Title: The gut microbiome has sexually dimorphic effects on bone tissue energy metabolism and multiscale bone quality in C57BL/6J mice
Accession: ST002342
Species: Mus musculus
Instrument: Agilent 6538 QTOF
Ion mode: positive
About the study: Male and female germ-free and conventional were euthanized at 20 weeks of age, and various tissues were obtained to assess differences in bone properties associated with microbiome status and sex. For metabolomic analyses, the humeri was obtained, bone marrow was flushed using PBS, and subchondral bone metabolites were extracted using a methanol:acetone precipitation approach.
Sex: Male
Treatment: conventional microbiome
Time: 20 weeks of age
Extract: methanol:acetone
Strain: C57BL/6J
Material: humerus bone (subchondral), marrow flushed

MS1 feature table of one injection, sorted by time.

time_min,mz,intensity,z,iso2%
16.62,168.951,1.9e3,-,-
16.62,132.099,1.4e3,-,-
16.62,149.042,9.4e2,-,-
16.64,243.936,1.1e3,-,-
16.64,347.125,1.0e3,-,-
16.64,193.972,9.6e2,-,-
16.67,262.918,8.9e2,-,-
16.69,143.995,1.9e3,-,-
16.69,110.056,1.6e3,-,-
16.69,148.991,1.1e3,-,-
16.71,220.932,2.0e3,-,-
16.71,300.910,9.8e2,-,-
16.73,137.958,2.5e3,-,-
16.73,305.148,1.9e3,-,-
16.76,100.074,1.2e3,-,-
16.76,231.249,1.2e3,-,-
16.78,138.101,4.4e3,-,-
16.78,132.899,1.6e3,-,-
16.80,141.957,2.3e3,-,-
16.80,130.978,1.2e3,-,-
16.83,261.122,2.7e3,-,-
16.83,137.102,1.8e3,-,-
16.83,102.937,1.7e3,-,-
16.83,118.907,1.6e3,-,-
16.83,301.134,1.4e3,-,-
16.83,120.952,1.1e3,-,-
16.83,184.883,1.1e3,-,-
16.85,105.940,1.7e3,-,-
16.85,114.914,1.2e3,-,-
16.87,294.896,2.2e3,-,-
16.87,305.154,1.6e3,-,-
16.87,102.053,1.6e3,-,-
16.87,215.083,1.2e3,-,-
16.87,193.991,1.2e3,-,-
16.87,204.884,1.1e3,-,-
16.92,152.115,1.4e3,-,-
16.92,381.291,1.3e3,-,-
16.92,276.886,1.2e3,-,-
16.94,114.955,2.8e3,-,-
16.96,217.103,3.2e3,-,-
16.96,138.961,1.2e3,-,-
16.98,214.910,3.3e3,-,-
16.98,161.977,1.6e3,-,-
16.98,140.915,9.4e2,-,-
17.01,231.900,1.4e3,-,-
17.01,218.915,1.2e3,-,-
17.03,137.106,2.0e3,-,-
17.03,437.183,1.4e3,-,-
17.05,141.953,3.6e3,-,-
17.05,148.906,1.1e3,-,-
17.05,266.954,8.7e2,-,-
17.08,214.915,2.4e3,-,-
17.08,158.959,2.3e3,-,-
17.08,132.099,1.2e3,-,-
17.08,100.074,1.0e3,-,-
17.10,100.939,2.3e3,-,-
17.12,168.946,1.9e3,-,-
17.12,193.991,1.6e3,-,-
17.12,305.154,1.5e3,-,-
17.12,231.249,1.1e3,-,-
17.12,105.008,1.0e3,-,-
17.14,168.951,2.2e3,-,-
17.14,150.123,1.3e3,-,-
17.17,244.915,3.6e3,-,-
17.17,425.210,1.3e3,-,-
17.17,142.954,1.3e3,-,-
17.19,1243.959,1.8e3,-,-
17.19,110.056,1.4e3,-,-
17.21,161.981,1.2e3,-,-
17.26,138.097,3.7e3,-,-
17.26,285.276,2.2e3,-,-
17.26,231.900,1.4e3,-,-
17.28,118.907,2.4e3,-,-
17.28,148.991,1.1e3,-,-
17.30,217.097,3.9e3,-,-
17.30,120.949,1.6e3,-,-
17.30,420.832,1.3e3,-,-
17.30,110.970,1.2e3,-,-
17.30,289.119,1.1e3,-,-
17.30,114.088,1.0e3,-,-
17.32,111.940,1.8e3,-,-
17.32,126.965,1.4e3,-,-
17.32,295.188,1.1e3,-,-
17.35,102.127,1.7e3,-,-
17.35,130.155,1.1e3,-,-
17.39,217.103,3.7e3,-,-
17.39,158.972,3.2e3,-,-
17.39,149.901,1.4e3,-,-
17.39,239.234,1.2e3,-,-
17.39,288.918,1.1e3,-,-
17.44,205.905,1.6e3,-,-
17.44,126.997,1.5e3,-,-
17.44,425.210,1.2e3,-,-
17.44,291.187,1.1e3,-,-
17.46,178.024,1.6e3,-,-
17.46,297.164,1.0e3,-,-
17.48,111.940,1.8e3,-,-
17.48,143.995,1.8e3,-,-
17.51,217.097,4.1e3,-,-
17.51,184.878,1.1e3,-,-
